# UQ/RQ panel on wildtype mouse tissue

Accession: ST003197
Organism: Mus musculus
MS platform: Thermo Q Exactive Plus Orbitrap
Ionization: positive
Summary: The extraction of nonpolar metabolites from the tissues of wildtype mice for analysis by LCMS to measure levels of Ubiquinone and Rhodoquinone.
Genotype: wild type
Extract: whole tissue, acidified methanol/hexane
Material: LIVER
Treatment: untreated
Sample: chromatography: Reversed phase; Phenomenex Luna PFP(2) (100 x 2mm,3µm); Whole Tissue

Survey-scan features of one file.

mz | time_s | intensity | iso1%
906.663 | 476 | 3.3e4 | -
940.740 | 476 | 3.1e4 | -
811.588 | 476 | 3.0e4 | -
927.696 | 476 | 3.0e4 | 60
899.742 | 476 | 2.9e4 | -
916.690 | 476 | 2.8e4 | -
820.516 | 476 | 2.7e4 | -
929.668 | 476 | 2.5e4 | -
799.566 | 476 | 2.5e4 | -
858.667 | 476 | 2.5e4 | -
669.425 | 476 | 2.4e4 | -
835.588 | 476 | 2.4e4 | 62
844.513 | 476 | 2.3e4 | -
932.686 | 476 | 2.2e4 | -
801.590 | 476 | 2.1e4 | -
645.447 | 476 | 2.1e4 | -
953.708 | 476 | 2.0e4 | -
774.581 | 476 | 2.0e4 | -
944.717 | 476 | 2.0e4 | -
683.430 | 476 | 2.0e4 | -
947.706 | 476 | 1.9e4 | -
930.687 | 476 | 1.9e4 | -
827.607 | 476 | 1.9e4 | -
969.723 | 476 | 1.8e4 | -
621.441 | 477 | 2.7e4 | -
726.458 | 477 | 2.1e4 | -
739.506 | 477 | 2.0e4 | -
854.563 | 478 | 2.8e4 | -
673.501 | 478 | 1.8e4 | -
644.498 | 478 | 2.4e4 | -
614.488 | 478 | 1.8e4 | -
837.612 | 480 | 1.8e4 | -
889.685 | 480 | 4.5e4 | -
925.688 | 480 | 3.3e4 | -
949.682 | 480 | 2.2e4 | -
839.664 | 480 | 2.0e4 | -
744.570 | 480 | 1.8e4 | -
615.573 | 481 | 5.1e4 | -
673.486 | 481 | 2.2e4 | -
797.565 | 481 | 1.8e4 | -
924.764 | 481 | 3.4e4 | -
914.719 | 481 | 3.2e4 | -
813.621 | 481 | 2.2e4 | -
642.513 | 481 | 1.8e4 | -
889.673 | 481 | 3.0e4 | -
863.662 | 481 | 1.8e4 | -
899.729 | 481 | 2.5e4 | -
831.563 | 481 | 2.1e4 | -
872.760 | 482 | 2.1e4 | -
928.720 | 482 | 1.8e4 | -
916.688 | 482 | 2.7e4 | -
903.666 | 482 | 2.0e4 | -
890.686 | 482 | 1.9e4 | -
635.457 | 483 | 2.0e4 | -
889.675 | 483 | 4.5e4 | -
813.619 | 483 | 2.7e4 | -
825.591 | 483 | 2.1e4 | -
839.653 | 483 | 2.1e4 | -
811.595 | 483 | 3.0e4 | -
890.661 | 483 | 2.1e4 | -
673.491 | 483 | 2.0e4 | -
615.585 | 484 | 5.5e4 | -
621.436 | 484 | 2.6e4 | -
675.502 | 484 | 1.9e4 | -
669.422 | 484 | 2.1e4 | -
649.452 | 484 | 2.0e4 | -
927.706 | 484 | 3.3e4 | -
629.478 | 484 | 2.6e4 | 49
756.554 | 484 | 2.3e4 | -
839.666 | 484 | 2.0e4 | -
837.611 | 485 | 1.9e4 | -
879.625 | 485 | 3.3e4 | -
914.717 | 485 | 3.2e4 | -
726.459 | 485 | 2.0e4 | -
887.691 | 485 | 3.9e4 | -
889.675 | 485 | 3.9e4 | -
914.726 | 485 | 3.6e4 | -
886.703 | 485 | 3.5e4 | -
813.606 | 485 | 2.4e4 | -
801.597 | 485 | 2.3e4 | -
953.718 | 485 | 1.8e4 | 69
929.665 | 485 | 2.6e4 | -
938.728 | 485 | 5.1e4 | -
934.701 | 485 | 4.8e4 | -
943.717 | 485 | 4.0e4 | -
879.648 | 485 | 3.7e4 | -
925.693 | 485 | 3.6e4 | -
906.660 | 485 | 3.2e4 | -
951.697 | 485 | 2.5e4 | -
671.466 | 485 | 2.5e4 | -
773.565 | 485 | 2.3e4 | -
835.597 | 485 | 2.3e4 | -
781.555 | 485 | 2.2e4 | -
903.667 | 485 | 2.1e4 | 58
947.701 | 485 | 1.9e4 | -
928.703 | 485 | 1.9e4 | -
859.684 | 485 | 1.8e4 | 34
672.534 | 485 | 2.0e4 | -
733.553 | 485 | 1.9e4 | -
669.421 | 486 | 2.2e4 | 39
942.708 | 486 | 1.8e4 | -
812.632 | 486 | 1.7e4 | -
635.462 | 486 | 1.7e4 | -
813.619 | 486 | 2.1e4 | -
840.667 | 486 | 1.8e4 | -
675.500 | 486 | 1.8e4 | -
945.730 | 486 | 2.2e4 | 59
835.590 | 486 | 2.1e4 | 54
899.727 | 487 | 2.5e4 | -
677.475 | 487 | 2.1e4 | -
757.573 | 487 | 2.4e4 | -
951.709 | 487 | 1.8e4 | -
813.607 | 487 | 1.8e4 | -
903.637 | 487 | 2.0e4 | -
737.543 | 487 | 2.0e4 | -
671.472 | 487 | 2.0e4 | -
679.486 | 487 | 2.3e4 | -
889.675 | 488 | 3.5e4 | -
673.489 | 488 | 2.9e4 | -
890.690 | 488 | 1.9e4 | -
928.714 | 488 | 1.8e4 | -
831.567 | 488 | 1.8e4 | -
925.716 | 488 | 2.9e4 | -
949.703 | 488 | 1.8e4 | -
677.483 | 489 | 1.9e4 | -
645.453 | 489 | 1.7e4 | 63
927.706 | 489 | 2.8e4 | -
671.469 | 489 | 2.1e4 | -
890.676 | 489 | 2.0e4 | -
773.558 | 489 | 1.9e4 | -
831.575 | 489 | 1.8e4 | -
621.443 | 489 | 2.3e4 | -
837.607 | 489 | 1.9e4 | 60
872.736 | 489 | 1.8e4 | -
925.714 | 489 | 3.4e4 | -
872.754 | 489 | 1.7e4 | -
929.660 | 490 | 2.1e4 | -
788.624 | 490 | 1.9e4 | -
839.669 | 490 | 1.8e4 | -
947.693 | 490 | 1.8e4 | -
890.663 | 490 | 2.0e4 | -
649.453 | 490 | 2.1e4 | -
688.528 | 490 | 2.0e4 | -
672.535 | 490 | 1.9e4 | -
669.424 | 490 | 2.3e4 | -
781.562 | 490 | 1.8e4 | -
925.728 | 491 | 3.8e4 | -
683.432 | 491 | 1.9e4 | -
948.284 | 492 | 1.8e4 | -
737.544 | 492 | 1.8e4 | -
925.747 | 492 | 3.1e4 | -
630.623 | 492 | 2.9e4 | -
813.610 | 492 | 2.6e4 | -
951.771 | 492 | 2.5e4 | -
752.512 | 492 | 2.1e4 | 61
781.550 | 492 | 2.0e4 | -
669.624 | 492 | 1.8e4 | -
839.654 | 492 | 2.3e4 | -
649.446 | 492 | 2.1e4 | -
844.513 | 492 | 2.0e4 | -
844.528 | 492 | 2.5e4 | -
929.680 | 492 | 2.2e4 | -
775.576 | 492 | 1.8e4 | -
887.688 | 492 | 3.2e4 | -
944.717 | 492 | 1.9e4 | -
863.664 | 493 | 2.3e4 | -
733.560 | 493 | 2.0e4 | -
797.556 | 493 | 1.7e4 | -
879.624 | 493 | 2.9e4 | -
773.572 | 493 | 2.0e4 | -
889.679 | 493 | 4.4e4 | -
927.188 | 493 | 3.0e4 | -
929.666 | 493 | 2.8e4 | -
916.690 | 493 | 2.7e4 | -
863.649 | 493 | 2.3e4 | -
673.484 | 493 | 2.1e4 | -
781.560 | 493 | 2.0e4 | -
953.728 | 493 | 2.0e4 | 64
726.458 | 493 | 1.8e4 | -
648.473 | 493 | 1.8e4 | -
914.722 | 494 | 3.7e4 | -
941.716 | 494 | 3.2e4 | 66
629.477 | 494 | 2.2e4 | -
952.791 | 494 | 2.1e4 | -
813.613 | 494 | 1.9e4 | -
924.761 | 494 | 3.4e4 | -
899.745 | 494 | 3.3e4 | -
929.189 | 494 | 2.3e4 | 67
945.730 | 494 | 2.1e4 | -
783.720 | 494 | 3.6e4 | -
926.755 | 494 | 2.4e4 | -
669.420 | 494 | 2.3e4 | 38
872.748 | 494 | 1.8e4 | -
631.473 | 494 | 1.8e4 | -
928.188 | 494 | 2.3e4 | -
890.660 | 494 | 2.2e4 | -
950.283 | 494 | 1.8e4 | -
615.585 | 494 | 5.2e4 | -
727.452 | 494 | 2.4e4 | -
619.437 | 494 | 1.8e4 | -
927.711 | 494 | 3.1e4 | -
737.544 | 495 | 1.8e4 | -
635.459 | 495 | 2.1e4 | -
615.572 | 495 | 5.3e4 | -
666.643 | 495 | 1.9e4 | -
767.535 | 495 | 1.9e4 | -
887.688 | 495 | 3.4e4 | -
903.668 | 495 | 2.1e4 | -
945.712 | 495 | 2.0e4 | -
839.668 | 495 | 1.8e4 | -
927.722 | 496 | 2.9e4 | -
858.667 | 496 | 1.8e4 | -
733.554 | 497 | 1.9e4 | -
813.607 | 497 | 2.4e4 | -
812.619 | 497 | 2.0e4 | -
683.426 | 497 | 1.9e4 | -
677.480 | 497 | 1.9e4 | -
879.641 | 497 | 2.3e4 | -
784.726 | 497 | 2.3e4 | -
726.463 | 497 | 2.2e4 | -
835.596 | 497 | 2.2e4 | -
844.527 | 497 | 2.0e4 | 55
615.585 | 497 | 4.8e4 | -
870.721 | 497 | 4.6e4 | -
761.582 | 497 | 3.3e4 | -
914.715 | 497 | 3.2e4 | -
863.655 | 497 | 3.0e4 | -
671.467 | 497 | 2.5e4 | -
949.688 | 497 | 2.4e4 | -
945.729 | 497 | 2.2e4 | -
781.556 | 497 | 2.2e4 | -
799.566 | 497 | 2.2e4 | -
890.661 | 497 | 2.2e4 | -
675.503 | 497 | 2.1e4 | -
631.476 | 497 | 2.1e4 | -
655.490 | 497 | 2.0e4 | -
928.733 | 497 | 2.0e4 | -
737.533 | 497 | 1.8e4 | -
951.781 | 497 | 4.0e4 | 59
932.679 | 497 | 2.3e4 | -
801.592 | 497 | 2.3e4 | 47
645.455 | 497 | 2.3e4 | -
673.486 | 497 | 2.0e4 | -
813.622 | 498 | 2.3e4 | -
645.445 | 498 | 2.1e4 | -
835.586 | 499 | 2.2e4 | -
942.723 | 499 | 2.0e4 | -
890.670 | 499 | 1.9e4 | -
839.659 | 499 | 2.0e4 | -
834.595 | 499 | 2.9e4 | -
952.792 | 499 | 1.9e4 | -
927.741 | 500 | 2.6e4 | -
932.677 | 500 | 2.0e4 | -
797.568 | 500 | 2.0e4 | -
793.569 | 500 | 1.9e4 | -
926.770 | 500 | 4.8e4 | -
649.452 | 500 | 2.6e4 | -
831.565 | 500 | 2.3e4 | -
672.535 | 500 | 2.1e4 | -
771.602 | 500 | 1.8e4 | -
865.684 | 500 | 5.6e4 | -
887.691 | 500 | 3.5e4 | -
924.765 | 500 | 3.2e4 | -
940.735 | 500 | 2.9e4 | -
932.683 | 500 | 2.9e4 | -
757.577 | 500 | 2.3e4 | -
890.664 | 500 | 2.1e4 | -
859.672 | 500 | 1.9e4 | -
884.680 | 500 | 5.8e4 | -
879.624 | 500 | 3.4e4 | -
927.755 | 500 | 3.3e4 | -
841.695 | 500 | 3.1e4 | -
813.611 | 500 | 2.9e4 | -
857.665 | 500 | 2.8e4 | -
673.499 | 500 | 2.5e4 | -
945.728 | 500 | 2.4e4 | 51
629.478 | 500 | 2.4e4 | 51
844.523 | 500 | 2.2e4 | -
657.509 | 500 | 2.2e4 | -
799.560 | 500 | 2.1e4 | -
775.578 | 500 | 2.0e4 | 60
904.829 | 500 | 1.9e4 | -
771.578 | 500 | 1.8e4 | -
768.554 | 500 | 1.8e4 | -
967.715 | 500 | 1.8e4 | -
774.581 | 501 | 1.7e4 | -
752.511 | 501 | 2.4e4 | -
619.436 | 501 | 1.9e4 | -
880.633 | 502 | 1.8e4 | -
951.765 | 502 | 2.9e4 | -
967.732 | 502 | 2.2e4 | 58
952.782 | 502 | 2.0e4 | -
788.621 | 502 | 1.9e4 | -
944.730 | 502 | 1.9e4 | -
941.714 | 502 | 3.5e4 | -
645.450 | 502 | 2.2e4 | 56
839.673 | 502 | 2.1e4 | -
679.481 | 502 | 3.5e4 | -
887.695 | 502 | 3.2e4 | 42
639.410 | 502 | 2.0e4 | -
837.596 | 502 | 1.8e4 | -
677.479 | 503 | 2.3e4 | -
773.560 | 503 | 2.0e4 | -
889.686 | 503 | 3.8e4 | -
799.575 | 503 | 3.0e4 | -
932.682 | 503 | 2.8e4 | -
727.453 | 503 | 2.4e4 | -
947.698 | 503 | 1.8e4 | -
635.460 | 503 | 1.8e4 | 29
951.779 | 504 | 2.0e4 | -
672.530 | 504 | 1.8e4 | -
929.666 | 504 | 2.3e4 | -
903.664 | 504 | 2.0e4 | -
953.727 | 504 | 1.9e4 | -
890.659 | 504 | 1.8e4 | -
788.625 | 504 | 1.8e4 | -
927.723 | 504 | 2.7e4 | -
799.568 | 505 | 2.6e4 | -
831.559 | 505 | 2.1e4 | -
923.757 | 505 | 5.8e4 | -
918.711 | 505 | 5.2e4 | -
926.751 | 505 | 4.3e4 | -
786.626 | 505 | 4.0e4 | -
914.721 | 505 | 3.7e4 | -
887.682 | 505 | 3.5e4 | -
941.713 | 505 | 3.5e4 | 74
906.660 | 505 | 3.4e4 | -
879.649 | 505 | 3.2e4 | 59
649.450 | 505 | 2.3e4 | -
669.427 | 505 | 2.2e4 | 42
673.494 | 505 | 2.2e4 | -
781.555 | 505 | 2.2e4 | -
835.595 | 505 | 2.1e4 | -
837.603 | 505 | 1.9e4 | -
611.598 | 505 | 1.8e4 | -
798.541 | 505 | 1.8e4 | -
793.573 | 505 | 1.8e4 | 55
929.663 | 505 | 2.5e4 | -
640.592 | 505 | 2.2e4 | -
683.428 | 505 | 2.2e4 | -
841.700 | 505 | 1.9e4 | 79
844.513 | 505 | 1.8e4 | -
872.729 | 505 | 1.8e4 | -
621.436 | 506 | 2.1e4 | -
799.581 | 506 | 2.2e4 | 41
645.455 | 506 | 2.0e4 | -
925.749 | 507 | 5.9e4 | 61
924.762 | 507 | 3.3e4 | -
879.623 | 507 | 3.0e4 | -
900.756 | 507 | 2.3e4 | -
726.456 | 507 | 2.2e4 | -
928.744 | 507 | 2.0e4 | -
669.423 | 507 | 2.4e4 | 37
657.510 | 507 | 2.0e4 | -
733.559 | 507 | 2.0e4 | -
737.545 | 507 | 1.9e4 | -
673.487 | 507 | 2.4e4 | -
947.695 | 507 | 2.0e4 | -
773.566 | 507 | 2.0e4 | -
645.442 | 507 | 1.9e4 | -
890.688 | 507 | 2.0e4 | -
768.549 | 507 | 1.8e4 | -
941.721 | 508 | 3.6e4 | -
927.713 | 508 | 2.8e4 | -
880.639 | 508 | 2.1e4 | -
872.748 | 508 | 2.0e4 | -
811.589 | 508 | 3.2e4 | -
949.687 | 508 | 2.0e4 | -
723.508 | 508 | 1.9e4 | 48
889.680 | 508 | 4.7e4 | -
927.730 | 508 | 3.1e4 | -
757.571 | 508 | 3.0e4 | -
857.666 | 508 | 2.8e4 | -
621.436 | 508 | 2.4e4 | 41
839.656 | 508 | 2.3e4 | -
837.615 | 508 | 2.0e4 | -
827.604 | 508 | 2.0e4 | -
945.732 | 508 | 1.9e4 | -
842.684 | 508 | 1.9e4 | -
767.541 | 508 | 1.8e4 | -
666.641 | 509 | 1.8e4 | -
837.601 | 509 | 1.8e4 | -
951.750 | 509 | 1.8e4 | -
949.709 | 509 | 2.1e4 | -
942.737 | 509 | 1.8e4 | -
879.624 | 509 | 2.7e4 | -
813.614 | 509 | 2.3e4 | -
615.585 | 509 | 5.2e4 | -
903.666 | 509 | 2.0e4 | 70
631.479 | 509 | 1.9e4 | -
926.749 | 510 | 3.0e4 | -
812.615 | 510 | 1.9e4 | -
669.429 | 510 | 1.8e4 | -
872.736 | 510 | 1.8e4 | -
925.760 | 510 | 3.7e4 | 64
941.708 | 510 | 3.1e4 | 53
752.514 | 510 | 2.0e4 | -
737.545 | 510 | 1.9e4 | -
773.567 | 510 | 1.9e4 | -
645.442 | 510 | 1.8e4 | -
